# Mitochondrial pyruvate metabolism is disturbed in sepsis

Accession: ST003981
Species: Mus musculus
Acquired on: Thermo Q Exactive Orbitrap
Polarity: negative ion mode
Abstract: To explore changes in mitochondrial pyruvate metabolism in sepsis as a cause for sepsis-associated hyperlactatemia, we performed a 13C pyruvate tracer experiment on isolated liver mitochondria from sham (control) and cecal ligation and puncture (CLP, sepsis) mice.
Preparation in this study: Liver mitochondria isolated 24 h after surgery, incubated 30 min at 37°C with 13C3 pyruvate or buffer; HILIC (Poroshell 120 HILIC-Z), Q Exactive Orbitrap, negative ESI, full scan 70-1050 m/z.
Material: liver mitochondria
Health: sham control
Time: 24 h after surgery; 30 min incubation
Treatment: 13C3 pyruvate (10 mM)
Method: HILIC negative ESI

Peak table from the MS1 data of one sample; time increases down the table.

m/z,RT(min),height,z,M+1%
312.093,8.29,8.6e6,1,12
382.028,8.29,3.7e6,1,10
357.113,8.29,1.4e6,-,-
135.044,8.29,1.3e6,-,-
107.036,8.29,6.3e5,-,-
237.870,8.29,6.2e5,-,-
370.135,8.29,5.4e6,1,15
354.103,8.29,4.3e6,1,17
329.083,8.29,3.9e6,1,11
401.128,8.29,3.7e6,-,-
221.092,8.29,3.4e6,-,-
383.026,8.29,3.3e6,1,14
443.048,8.29,2.3e6,1,11
327.106,8.29,2.1e6,-,-
356.002,8.29,2.0e6,1,10
442.050,8.29,1.8e6,-,-
408.112,8.29,1.8e6,1,15
364.064,8.29,1.7e6,1,10
342.103,8.29,1.7e6,1,14
356.119,8.29,1.1e6,-,-
355.004,8.29,9.2e5,-,-
368.119,8.29,9.1e5,-,-
533.185,8.29,7.6e5,-,-
425.213,8.29,7.0e5,-,-
444.045,8.29,6.9e5,-,-
305.021,8.29,6.8e5,-,-
525.051,8.29,6.2e5,-,-
358.098,8.29,5.8e5,-,-
465.030,8.29,4.7e5,-,-
502.204,8.30,5.9e5,-,-
283.027,8.33,6.9e5,-,-
483.132,8.33,5.6e5,-,-
218.006,8.36,5.5e5,-,-
115.921,8.37,1.1e7,-,-
172.958,8.37,1.5e6,-,-
153.056,8.37,1.4e6,-,-
237.974,8.37,1.1e6,-,-
147.020,8.37,1.0e6,-,-
171.027,8.37,7.4e5,-,-
159.894,8.37,5.9e5,-,-
156.895,8.37,5.2e5,-,-
256.118,8.37,4.8e5,-,-
299.004,8.38,1.2e6,-,-
398.980,8.39,1.1e6,-,-
292.129,8.39,7.0e5,-,-
139.037,8.39,4.8e5,-,-
402.132,8.40,5.8e5,-,-
238.869,8.40,5.8e5,-,-
341.106,8.41,1.7e6,-,-
251.103,8.41,1.1e6,-,-
240.967,8.41,6.1e5,-,-
217.002,8.42,7.8e6,-,-
317.975,8.42,7.7e6,1,8
208.950,8.42,5.5e6,-,-
201.025,8.42,3.3e6,-,-
290.952,8.42,1.1e6,-,-
240.870,8.42,8.4e5,-,-
172.134,8.42,8.0e5,-,-
335.076,8.42,6.6e5,-,-
203.023,8.42,5.0e5,-,-
234.871,8.42,4.8e5,-,-
318.972,8.43,1.9e6,-,-
236.976,8.43,1.8e6,-,-
115.921,8.44,1.1e7,-,-
101.024,8.44,6.4e6,-,-
94.981,8.44,2.9e6,-,-
300.125,8.44,2.8e6,1,10
172.022,8.44,5.1e5,-,-
399.978,8.45,1.3e6,-,-
293.931,8.45,7.3e5,-,-
316.977,8.46,5.0e6,-,-
169.012,8.46,1.5e6,-,-
238.947,8.46,4.6e5,-,-
96.969,8.47,1.4e7,-,-
155.002,8.47,1.3e7,1,2
118.927,8.47,1.1e6,-,-
143.991,8.47,9.8e5,-,-
115.921,8.48,1.1e7,1,3
211.929,8.48,2.5e6,-,-
142.020,8.48,1.7e6,-,-
156.001,8.48,6.8e5,-,-
185.043,8.49,3.4e6,-,-
114.934,8.49,2.0e6,-,-
207.952,8.49,7.2e5,-,-
183.027,8.49,5.0e5,-,-
213.926,8.50,7.8e5,-,-
245.042,8.51,7.4e6,1,7
262.969,8.54,6.2e5,-,-
101.024,8.55,6.5e6,-,-
130.944,8.55,5.3e6,-,-
117.929,8.55,4.5e6,-,-
157.012,8.55,8.3e5,-,-
191.947,8.55,7.3e5,-,-
218.980,8.56,1.2e6,-,-
270.941,8.56,7.9e5,-,-
221.955,8.57,7.4e5,-,-
219.978,8.58,1.1e6,-,-
89.926,8.59,5.9e5,-,-
231.098,8.61,2.3e6,-,-
237.949,8.62,8.0e5,-,-
174.113,8.64,1.6e6,-,-
265.118,8.64,1.4e6,-,-
164.066,8.64,8.4e5,-,-
115.921,8.65,1.2e7,-,-
182.076,8.65,3.7e6,-,-
238.968,8.65,2.5e6,-,-
99.009,8.65,1.8e6,-,-
190.949,8.65,8.6e5,-,-
308.097,8.65,6.8e5,-,-
158.939,8.65,5.7e5,-,-
560.140,8.67,9.8e5,1,23
279.565,8.67,7.9e5,-,-
175.962,8.67,7.4e5,-,-
220.976,8.67,4.9e5,-,-
78.959,8.68,9.3e6,-,-
377.912,8.68,5.8e5,-,-
75.009,8.69,6.3e6,-,-
115.921,8.70,1.2e7,-,-
396.113,8.70,6.4e5,-,-
90.019,8.71,5.0e6,-,-
161.913,8.71,1.2e6,-,-
355.930,8.71,1.0e6,-,-
181.947,8.71,6.7e5,-,-
194.905,8.71,5.0e5,-,-
176.936,8.72,5.3e6,-,-
295.910,8.72,2.6e6,-,-
206.967,8.72,9.5e5,-,-
220.082,8.72,7.1e5,-,-
296.907,8.72,6.2e5,-,-
178.972,8.73,1.1e7,-,-
294.912,8.73,1.7e6,-,-
273.928,8.73,1.5e6,-,-
194.967,8.73,6.9e5,-,-
187.882,8.73,5.7e5,-,-
421.064,8.73,5.6e5,-,-
238.980,8.73,5.6e5,-,-
296.161,8.73,5.4e5,-,-
272.930,8.73,4.7e5,-,-
213.908,8.74,1.2e7,1,2
280.167,8.74,2.3e6,1,13
376.134,8.74,1.2e6,1,14
333.865,8.74,8.1e5,-,-
168.920,8.74,7.6e5,-,-
251.863,8.74,5.7e5,-,-
332.867,8.74,4.7e5,-,-
311.883,8.75,3.1e6,-,-
186.884,8.75,2.7e6,-,-
260.974,8.75,1.3e6,-,-
198.917,8.75,1.3e6,-,-
254.958,8.75,1.3e6,-,-
310.886,8.75,1.2e6,-,-
349.839,8.75,7.1e5,-,-
298.930,8.75,5.4e5,-,-
312.881,8.75,4.9e5,-,-
194.946,8.76,1.4e7,-,-
212.910,8.76,8.6e6,1,3
87.009,8.76,8.1e6,-,-
176.936,8.76,7.9e6,-,-
216.928,8.76,7.4e6,-,-
89.024,8.76,4.5e6,-,-
174.947,8.76,4.5e6,-,-
119.035,8.76,4.1e6,-,-
185.886,8.76,1.8e6,-,-
196.894,8.76,1.8e6,-,-
207.050,8.76,1.7e6,-,-
314.904,8.76,1.5e6,-,-
292.922,8.76,1.4e6,-,-
222.998,8.76,1.3e6,-,-
98.974,8.76,1.0e6,-,-
250.865,8.76,8.3e5,-,-
412.880,8.76,7.6e5,-,-
201.016,8.76,7.4e5,-,-
159.965,8.76,5.5e5,-,-
184.985,8.76,5.1e5,-,-
439.084,8.77,1.3e6,1,15
209.066,8.77,8.0e5,-,-
116.927,8.78,1.2e6,-,-
191.019,8.79,1.2e6,-,-
236.970,8.79,1.2e7,-,-
115.921,8.79,1.1e7,-,-
101.024,8.79,6.5e6,-,-
173.056,8.80,5.0e5,-,-
140.917,8.80,4.8e5,-,-
133.014,8.80,4.6e5,-,-
152.996,8.81,4.9e6,1,3
175.063,8.81,1.2e6,-,-
156.991,8.81,1.1e6,-,-
164.957,8.81,5.3e5,-,-
356.182,8.82,4.7e5,-,-
318.226,8.83,4.3e6,1,17
127.001,8.83,3.5e6,-,-
124.991,8.83,1.3e6,-,-
148.052,8.83,7.4e5,-,-
303.959,8.83,4.9e5,-,-
304.211,8.84,1.0e6,-,-
332.138,8.85,6.2e5,-,-
210.931,8.86,2.3e6,-,-
298.141,8.86,1.1e6,-,-
294.182,8.86,8.0e5,-,-
270.138,8.86,6.2e5,-,-
232.087,8.86,5.7e5,-,-
92.034,8.87,1.3e7,-,-
211.929,8.87,3.5e6,-,-
132.946,8.87,1.9e6,-,-
116.972,8.87,1.2e6,-,-
187.884,8.87,1.1e6,-,-
134.943,8.87,6.6e5,-,-
189.881,8.87,5.9e5,-,-
212.926,8.87,5.9e5,-,-
293.931,8.87,5.6e5,-,-
194.095,8.88,1.3e6,-,-
321.229,8.88,7.7e5,-,-
310.105,8.88,5.2e5,-,-
236.970,8.89,1.0e7,-,-
115.921,8.89,1.0e7,-,-
229.082,8.89,1.6e6,-,-
189.863,8.89,1.4e6,-,-
154.928,8.89,1.2e6,-,-
213.926,8.89,1.1e6,-,-
377.083,8.89,1.0e6,-,-
188.866,8.89,7.2e5,-,-
134.894,8.90,2.1e6,-,-
210.090,8.90,8.6e5,-,-
130.957,8.90,7.2e5,-,-
136.891,8.90,6.2e5,-,-
72.993,8.91,1.8e6,-,-
236.970,8.92,9.8e6,-,-
149.993,8.92,8.5e5,-,-
122.907,8.92,7.9e5,-,-
130.014,8.92,7.4e5,-,-
184.928,8.92,6.2e5,-,-
235.973,8.93,1.5e7,-,-
227.139,8.94,7.0e6,-,-
246.928,8.95,4.6e5,-,-
187.072,8.96,1.1e6,-,-
245.930,8.97,6.9e5,-,-
90.028,8.97,5.4e5,-,-
211.993,8.98,4.2e6,-,-
190.011,8.98,3.4e6,-,-
351.247,8.99,5.0e5,-,-
180.951,8.99,4.8e5,-,-
290.975,8.99,4.8e5,-,-
115.921,9.00,1.3e7,-,-
207.975,9.00,3.9e6,-,-
240.995,9.00,1.0e6,-,-
94.039,9.00,9.6e5,-,-
241.993,9.00,7.5e5,-,-
256.040,9.00,7.1e5,-,-
384.268,9.00,5.9e5,-,-
237.924,9.00,5.7e5,-,-
185.076,9.00,5.7e5,-,-
160.022,9.00,4.6e5,-,-
207.057,9.01,7.4e6,-,-
208.972,9.01,3.4e6,-,-
188.022,9.01,2.0e6,-,-
202.032,9.01,1.9e6,-,-
209.970,9.01,1.5e6,-,-
204.047,9.01,1.5e6,-,-
434.149,9.01,8.0e5,-,-
172.058,9.01,4.8e5,-,-
90.924,9.01,4.6e5,-,-
235.973,9.02,1.4e7,-,-
174.037,9.02,1.1e7,1,2
236.970,9.02,8.1e6,-,-
91.031,9.02,3.5e6,-,-
218.063,9.02,1.5e6,-,-
171.027,9.02,1.3e6,-,-
190.032,9.02,7.2e5,-,-
147.030,9.02,6.0e5,-,-
138.077,9.02,5.7e5,-,-
355.205,9.02,4.6e5,-,-
115.921,9.03,1.4e7,-,-
138.074,9.03,2.4e6,-,-
177.012,9.03,1.4e6,-,-
234.045,9.03,4.7e5,-,-
228.143,9.04,8.0e5,-,-
250.023,9.04,6.3e5,-,-
221.083,9.04,5.1e5,-,-
243.097,9.04,1.3e6,-,-
203.082,9.05,2.7e6,-,-
92.036,9.05,9.9e5,-,-
128.035,9.07,1.0e7,1,6
236.970,9.07,7.8e6,-,-
144.045,9.07,5.1e5,-,-
99.009,9.08,1.7e6,-,-
92.036,9.08,9.4e5,-,-
245.113,9.12,4.7e6,1,11
115.921,9.13,1.4e7,-,-
235.973,9.14,1.3e7,-,-
105.046,9.14,6.3e5,-,-
204.087,9.14,4.7e5,-,-
236.970,9.17,8.1e6,-,-
264.108,9.18,1.1e7,1,11
146.046,9.18,1.7e6,-,-
286.089,9.19,1.3e6,-,-
368.151,9.19,5.5e5,-,-
105.047,9.20,1.9e6,-,-
87.009,9.21,1.5e7,-,-
229.011,9.23,6.5e6,1,6
346.294,9.24,5.5e5,-,-
105.047,9.25,3.9e6,-,-
168.066,9.25,7.9e5,-,-
158.046,9.25,6.2e5,-,-
155.002,9.26,1.1e7,-,-
249.054,9.26,8.7e5,-,-
401.128,9.27,3.2e6,-,-
289.031,9.28,8.9e5,-,-
100.040,9.28,4.9e5,-,-
223.019,9.29,1.8e6,-,-
136.040,9.29,8.7e5,-,-
136.991,9.29,5.8e5,-,-
107.053,9.29,1.4e7,-,-
105.047,9.29,7.6e6,-,-
341.106,9.29,1.7e6,-,-
139.037,9.30,6.3e5,-,-
99.009,9.31,1.7e6,-,-
145.062,9.31,1.0e6,-,-
345.273,9.31,6.3e5,-,-
234.871,9.31,5.1e5,-,-
121.029,9.34,3.3e6,-,-
259.021,9.34,1.8e6,-,-
105.019,9.34,8.1e5,-,-
141.056,9.34,7.3e5,-,-
86.061,9.34,6.0e5,-,-
169.017,9.35,1.8e6,-,-
302.232,9.35,1.5e6,-,-
199.058,9.35,4.7e5,-,-
117.056,9.36,5.1e6,1,7
185.043,9.36,4.2e6,1,8
188.092,9.36,1.4e6,-,-
143.991,9.36,1.1e6,-,-
300.038,9.36,9.9e5,-,-
157.012,9.36,7.9e5,-,-
158.893,9.36,4.7e5,-,-
75.009,9.37,1.0e7,1,3
119.035,9.37,6.5e6,-,-
161.045,9.37,4.0e6,-,-
115.040,9.37,3.5e6,-,-
113.024,9.37,2.5e6,-,-
186.077,9.37,7.0e5,-,-
228.160,9.39,5.7e5,-,-
274.128,9.40,6.8e5,-,-
105.047,9.41,1.5e7,-,-
402.132,9.42,5.3e5,-,-
100.004,9.43,6.3e5,-,-
104.043,9.44,1.8e6,-,-
99.009,9.44,1.8e6,-,-
234.134,9.44,1.3e6,-,-
110.025,9.44,4.9e5,-,-
189.056,9.45,5.6e6,-,-
122.025,9.45,5.0e6,1,6
106.050,9.45,2.1e6,1,12
222.994,9.45,7.9e5,-,-
217.051,9.46,1.1e6,-,-
162.019,9.46,8.5e5,-,-
235.089,9.46,7.8e5,-,-
203.041,9.46,7.1e5,-,-
227.012,9.46,5.7e5,-,-
231.075,9.46,5.1e5,-,-
187.049,9.47,3.1e6,1,13
215.044,9.47,6.2e5,-,-
237.095,9.47,6.1e5,-,-
192.031,9.48,7.0e5,-,-
233.082,9.49,1.0e6,-,-
223.991,9.51,5.9e5,-,-
113.926,9.53,9.8e5,-,-
101.024,9.53,9.8e6,-,-
171.006,9.53,2.9e6,-,-
113.024,9.54,2.3e6,-,-
306.065,9.54,6.9e5,-,-
164.895,9.55,5.5e5,-,-
128.950,9.55,4.7e5,-,-
362.992,9.56,8.1e5,-,-
309.074,9.56,5.9e5,-,-
404.051,9.57,7.1e5,-,-
238.869,9.58,5.5e5,-,-
328.056,9.59,1.0e7,1,11
505.269,9.59,1.4e6,1,27
613.160,9.59,8.1e5,1,24
361.994,9.59,5.9e5,-,-
541.306,9.59,5.6e5,-,-
134.894,9.60,1.2e6,-,-
272.087,9.60,1.1e6,-,-
360.121,9.60,9.5e5,1,16
307.072,9.60,8.2e5,-,-
304.059,9.60,6.3e5,-,-
156.895,9.61,8.5e5,-,-
159.894,9.61,8.4e5,-,-
410.060,9.61,4.9e5,-,-
130.944,9.64,8.3e6,-,-
117.929,9.64,3.9e6,-,-
162.893,9.64,1.3e6,-,-
306.082,9.64,6.0e5,-,-
338.064,9.64,4.8e5,-,-
138.067,9.65,7.7e6,-,-
169.012,9.65,2.9e6,-,-
133.050,9.65,2.1e6,-,-
235.108,9.65,1.3e6,1,15
85.029,9.65,1.1e6,-,-
160.892,9.65,9.1e5,-,-
